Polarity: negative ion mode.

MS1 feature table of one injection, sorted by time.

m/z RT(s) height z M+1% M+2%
201.041 337 8.3e4 - - -
334.047 338 1.6e5 - - -
125.025 339 4.7e4 - - -
129.058 340 1.6e5 - - -
179.057 340 1.1e5 - - -
400.034 342 3.9e5 - - -
190.949 342 2.1e5 - - -
293.052 342 1.6e5 - - -
389.065 342 5.2e4 - - -
358.060 342 4.7e4 - - -
261.062 343 2.3e5 1 13 -
173.002 343 1.3e5 - - -
461.075 343 1.0e5 - - -
72.993 345 4.7e5 - - -
129.030 345 1.5e5 - - -
374.026 345 1.5e5 - - -
256.047 345 1.4e5 - - -
232.047 345 1.0e5 - - -
250.987 345 6.9e4 - - -
115.040 345 6.8e4 - - -
337.907 345 5.0e4 - - -
129.025 346 4.1e5 - - -
129.058 346 3.2e5 - - -
191.089 346 2.6e5 - - -
156.030 346 2.3e5 - - -
160.062 346 1.3e5 - - -
173.017 346 1.2e5 - - -
112.004 346 1.2e5 - - -
86.025 346 1.1e5 - - -
160.025 346 1.0e5 - - -
116.035 346 7.7e4 - - -
247.063 346 5.2e4 - - -
376.070 347 9.1e4 - - -
397.064 347 5.6e4 - - -
131.024 348 6.0e5 - - -
84.009 348 3.8e5 - - -
159.030 348 2.2e5 - - -
199.013 348 2.0e5 - - -
422.059 348 1.8e5 - - -
417.030 348 1.5e5 - - -
138.020 348 1.5e5 - - -
220.047 348 1.5e5 - - -
209.067 348 1.2e5 - - -
437.039 348 1.1e5 - - -
273.026 348 1.1e5 - - -
72.017 348 1.1e5 - - -
172.948 348 9.6e4 - - -
347.049 348 9.0e4 - - -
335.027 348 8.7e4 - - -
84.993 348 8.4e4 - - -
318.020 348 8.2e4 - - -
188.021 348 7.9e4 - - -
127.999 348 7.7e4 - - -
401.037 348 6.9e4 - - -
270.946 348 6.5e4 - - -
386.035 348 6.4e4 - - -
293.035 348 5.5e4 - - -
304.105 348 5.5e4 - - -
486.023 348 5.4e4 - - -
390.983 348 4.8e4 - - -
591.045 348 4.6e4 - - -
395.048 349 6.5e5 - - -
191.013 349 4.9e5 - - -
190.951 349 2.4e5 - - -
158.994 349 2.3e5 - - -
325.042 349 1.4e5 - - -
417.048 349 1.3e5 - - -
300.017 349 1.2e5 - - -
223.035 349 1.1e5 - - -
348.063 349 9.7e4 - - -
210.983 349 9.5e4 - - -
99.012 349 7.6e4 - - -
216.020 349 7.3e4 - - -
565.124 349 7.0e4 - - -
313.018 349 6.2e4 - - -
564.054 349 5.6e4 - - -
621.078 349 4.9e4 - - -
272.944 349 4.7e4 - - -
129.014 351 4.0e5 - - -
291.036 351 1.2e5 - - -
391.054 351 1.0e5 - - -
263.041 351 7.2e4 - - -
84.993 351 7.0e4 - - -
234.986 351 6.2e4 - - -
232.937 351 6.1e4 - - -
170.994 351 5.7e4 - - -
383.081 351 4.8e4 - - -
318.052 351 4.6e4 - - -
345.084 351 4.5e4 - - -
417.060 352 8.1e4 - - -
432.072 352 7.7e4 - - -
261.942 352 6.9e4 - - -
350.034 352 5.8e4 - - -
352.090 352 5.1e4 - - -
307.068 352 4.6e4 - - -
400.046 352 4.5e4 - - -
128.979 354 3.0e5 - - -
317.016 354 2.8e5 - - -
173.002 354 2.8e5 - - -
84.017 354 1.5e5 - - -
102.028 354 1.3e5 - - -
147.019 354 1.3e5 - - -
118.999 354 1.2e5 - - -
294.047 354 1.2e5 - - -
129.010 354 1.1e5 - - -
233.019 354 1.1e5 - - -
347.004 354 1.0e5 - - -
327.058 354 9.0e4 - - -
279.953 354 8.8e4 - - -
147.077 354 7.8e4 - - -
157.015 354 6.8e4 - - -
363.021 354 6.2e4 - - -
317.033 354 6.2e4 - - -
623.055 354 6.0e4 - - -
257.031 354 6.0e4 - - -
380.037 354 5.9e4 - - -
229.000 354 5.5e4 - - -
118.015 355 6.5e5 - - -
218.031 355 6.0e5 - - -
222.034 355 5.0e5 - - -
381.080 355 4.9e5 - - -
391.068 355 4.9e5 - - -
88.988 355 4.8e5 - - -
73.030 355 4.7e5 - - -
557.065 355 4.6e5 - - -
191.029 355 4.5e5 - - -
583.061 355 3.9e5 - - -
418.044 355 3.7e5 - - -
275.041 355 3.7e5 - - -
369.008 355 3.7e5 1 29 -
190.948 355 2.8e5 - - -
407.028 355 2.0e5 - - -
94.030 355 1.9e5 - - -
412.074 355 1.5e5 - - -
174.017 355 1.4e5 - - -
539.053 355 1.4e5 1 15 -
396.051 355 1.1e5 - - -
394.041 355 1.1e5 - - -
384.098 355 1.1e5 - - -
353.037 355 9.3e4 - - -
372.039 355 8.9e4 - - -
125.900 355 8.2e4 - - -
390.983 355 6.4e4 - - -
258.062 355 6.3e4 - - -
436.055 355 5.4e4 - - -
285.025 355 4.5e4 - - -
382.064 356 6.9e5 1 14 -
410.047 356 5.1e5 - - -
349.059 356 3.9e5 1 19 -
431.069 356 3.4e5 - - -
313.005 356 1.2e5 - - -
391.007 356 7.5e4 - - -
383.022 356 6.6e4 - - -
127.004 356 6.1e5 - - -
385.052 356 6.0e5 1 14 -
203.083 356 4.6e5 - - -
172.025 356 4.3e5 - - -
287.005 356 3.8e5 - - -
141.020 356 3.1e5 - - -
162.041 356 2.5e5 - - -
154.015 356 2.3e5 - - -
346.043 356 2.3e5 - - -
245.031 356 1.8e5 - - -
235.027 356 1.8e5 - - -
308.987 356 1.7e5 - - -
395.064 356 1.6e5 1 35 -
435.959 356 1.5e5 - - -
303.036 356 1.5e5 - - -
259.010 356 1.0e5 - - -
338.973 356 9.6e4 - - -
232.935 356 7.4e4 - - -
402.993 356 5.4e4 - - -
426.006 356 4.9e4 - - -
281.052 356 4.9e4 - - -
319.031 358 1.7e5 - - -
289.021 358 9.8e4 - - -
355.012 358 7.0e4 - - -
581.011 358 6.3e4 - - -
219.015 358 4.4e5 - - -
208.986 358 3.7e5 - - -
250.057 358 2.8e5 - - -
565.051 358 2.7e5 - - -
411.043 358 2.1e5 - - -
166.044 358 2.0e5 - - -
487.021 358 1.9e5 - - -
149.034 358 1.8e5 - - -
387.019 358 1.6e5 - - -
390.073 358 1.3e5 - - -
194.992 358 1.2e5 - - -
400.074 358 1.1e5 - - -
234.026 358 9.0e4 - - -
382.082 358 8.5e4 - - -
220.010 358 8.0e4 - - -
233.155 358 7.5e4 - - -
276.983 358 7.2e4 - - -
555.067 358 6.7e4 - - -
325.019 358 6.6e4 - - -
294.983 358 5.5e4 - - -
347.049 359 4.9e4 - - -
410.059 359 2.3e5 - - -
152.036 359 1.8e5 - - -
112.004 359 1.7e5 - - -
178.044 359 1.6e5 - - -
584.065 359 1.2e5 1 22 -
214.120 359 9.4e4 - - -
406.032 359 7.7e4 - - -
112.956 359 6.8e4 - - -
233.008 359 5.7e4 - - -
264.997 359 5.4e4 - - -
233.123 359 4.7e4 - - -
351.022 361 2.4e5 - - -
452.094 361 1.2e5 - - -
575.075 361 1.1e5 - - -
471.106 361 9.1e4 - - -
512.090 361 6.9e4 - - -
191.011 361 5.1e5 - - -
228.994 361 4.7e5 - - -
289.038 361 4.6e5 - - -
235.035 361 3.8e5 - - -
190.951 361 2.9e5 - - -
217.016 361 2.9e5 - - -
372.027 361 2.7e5 - - -
382.036 361 2.5e5 - - -
469.011 361 2.2e5 - - -
171.030 361 2.0e5 - - -
237.026 361 1.9e5 - - -
373.063 361 1.9e5 - - -
366.058 361 1.9e5 - - -
172.950 361 1.8e5 - - -
429.053 361 1.7e5 - - -
191.093 361 1.6e5 - - -
357.057 361 1.5e5 - - -
582.064 361 1.4e5 - - -
226.013 361 1.3e5 - - -
343.029 361 1.3e5 - - -
88.012 361 1.2e5 - - -
392.073 361 1.2e5 - - -
251.018 361 1.2e5 - - -
281.028 361 1.2e5 - - -
558.069 361 1.1e5 - - -
461.025 361 1.1e5 - - -
407.006 361 1.0e5 - - -
142.954 361 1.0e5 - - -
305.052 361 1.0e5 - - -
566.054 361 9.5e4 - - -
336.035 361 9.2e4 - - -
232.936 361 8.8e4 - - -
244.986 361 8.5e4 - - -
388.022 361 8.5e4 - - -
98.983 361 8.5e4 - - -
233.046 361 7.4e4 - - -
146.983 361 7.1e4 - - -
421.075 361 6.9e4 - - -
334.059 361 6.9e4 - - -
486.024 361 6.8e4 - - -
312.008 361 6.5e4 - - -
406.993 361 6.4e4 - - -
441.051 361 6.2e4 - - -
424.063 361 6.0e4 - - -
346.855 361 5.4e4 - - -
451.000 361 5.2e4 - - -
425.004 362 3.6e5 - - -
320.063 362 2.9e5 - - -
556.082 362 2.0e5 - - -
574.092 362 7.7e4 - - -
192.040 362 1.9e5 - - -
142.993 362 1.4e5 - - -
456.089 362 1.1e5 - - -
189.041 362 1.1e5 - - -
394.053 362 8.8e4 - - -
113.013 362 8.4e4 - - -
72.017 362 8.2e4 - - -
125.900 362 8.2e4 - - -
234.043 362 7.1e4 - - -
601.072 362 6.9e4 - - -
683.115 362 6.8e4 - - -
297.024 362 5.1e4 - - -
231.015 362 4.5e4 - - -
426.056 364 1.0e5 - - -
292.068 364 5.8e4 - - -
113.991 364 4.6e5 - - -
427.055 364 4.3e5 1 19 -
154.058 364 3.6e5 - - -
281.016 364 2.9e5 1 21 -
399.043 364 2.2e5 1 7 -
141.019 364 2.1e5 - - -
173.070 364 1.7e5 - - -
111.020 364 1.4e5 - - -
114.992 364 1.3e5 - - -
251.041 364 1.2e5 - - -
147.024 364 1.1e5 - - -
115.040 364 1.1e5 - - -
99.035 364 1.1e5 - - -
99.012 364 1.0e5 - - -
173.026 364 1.0e5 - - -
127.999 364 8.9e4 - - -
116.007 364 8.2e4 - - -
419.048 364 8.1e4 - - -
111.040 364 7.3e4 - - -
143.044 364 7.2e4 - - -
438.079 364 6.9e4 - - -
417.948 364 6.2e4 - - -
367.070 364 5.5e4 - - -
290.041 364 5.4e4 - - -
323.052 364 5.3e4 - - -
331.030 364 4.8e4 - - -
438.967 364 4.7e4 - - -
394.977 365 9.8e4 - - -
295.031 365 3.9e5 1 11 -
129.059 365 3.5e5 - - -
277.021 365 3.5e5 - - -
148.044 365 3.2e5 - - -
217.036 365 3.1e5 - - -
207.015 365 2.1e5 - - -
130.999 365 1.9e5 - - -
129.030 365 1.4e5 - - -
420.072 365 1.3e5 - - -
181.012 365 1.1e5 - - -
443.014 365 1.1e5 - - -
199.171 365 1.0e5 - - -
255.013 365 9.0e4 - - -
338.046 365 8.4e4 - - -
281.052 365 7.2e4 - - -
411.062 365 7.0e4 - - -
348.063 365 6.9e4 - - -
468.014 365 6.6e4 - - -
260.046 365 6.3e4 - - -
113.020 365 5.5e4 - - -
247.046 365 4.8e4 - - -
577.085 365 4.8e4 - - -
430.057 365 4.6e4 - - -
337.907 365 4.6e4 - - -
341.014 365 4.6e4 - - -
288.042 367 1.5e5 - - -
205.036 367 8.2e4 - - -
361.040 367 7.6e4 - - -
470.012 367 6.0e4 - - -
307.068 367 5.4e4 - - -
537.055 367 5.1e4 - - -
387.007 367 5.0e4 - - -
326.998 367 4.9e4 - - -
299.040 367 4.7e4 - - -
178.051 368 1.5e5 - - -
160.062 368 7.5e4 - - -
330.047 368 5.6e4 - - -
407.076 369 6.3e4 - - -
367.053 370 3.6e5 - - -
174.041 370 2.2e5 - - -
176.029 370 2.1e5 - - -
304.068 370 1.7e5 - - -
375.039 370 1.7e5 - - -
617.034 370 1.5e5 - - -
232.047 370 1.3e5 - - -
302.052 370 1.3e5 - - -
233.019 370 1.1e5 - - -
173.070 370 9.9e4 - - -
338.074 370 9.2e4 - - -
582.078 370 8.8e4 - - -
332.063 370 7.9e4 - - -
208.047 370 7.8e4 - - -
244.047 370 7.0e4 - - -
165.020 370 6.3e4 - - -
175.029 370 6.2e4 - - -
389.065 370 6.1e4 - - -
233.046 370 6.0e4 - - -
147.078 370 5.4e4 - - -
211.035 371 7.7e4 - - -
281.249 371 5.9e4 - - -
234.043 371 5.9e4 - - -
409.065 371 5.8e4 - - -
402.109 371 5.5e4 - - -
132.028 371 5.3e4 - - -
315.034 371 5.1e4 - - -
162.970 371 4.7e4 - - -
88.988 373 3.1e5 - - -
405.030 373 1.7e5 - - -
364.077 373 1.4e5 - - -
113.024 373 8.9e4 - - -
115.077 373 8.0e4 - - -
359.024 373 6.9e4 - - -
216.020 373 6.7e4 - - -
582.065 373 5.5e4 - - -
141.020 374 7.7e4 - - -
232.938 374 6.0e4 - - -
152.981 374 5.5e4 - - -
125.047 374 4.5e4 - - -
377.035 376 7.1e4 - - -
185.112 376 6.9e4 - - -
72.993 377 4.3e5 - - -
191.030 377 2.7e5 - - -
129.024 377 2.4e5 - - -
218.104 377 1.3e5 - - -
164.072 377 1.3e5 - - -
174.041 377 9.4e4 - - -
332.063 377 7.5e4 - - -
216.032 377 7.0e4 - - -
274.057 377 5.5e4 - - -
425.074 379 9.4e4 - - -
233.155 380 6.1e4 - - -
393.049 382 4.0e5 - - -
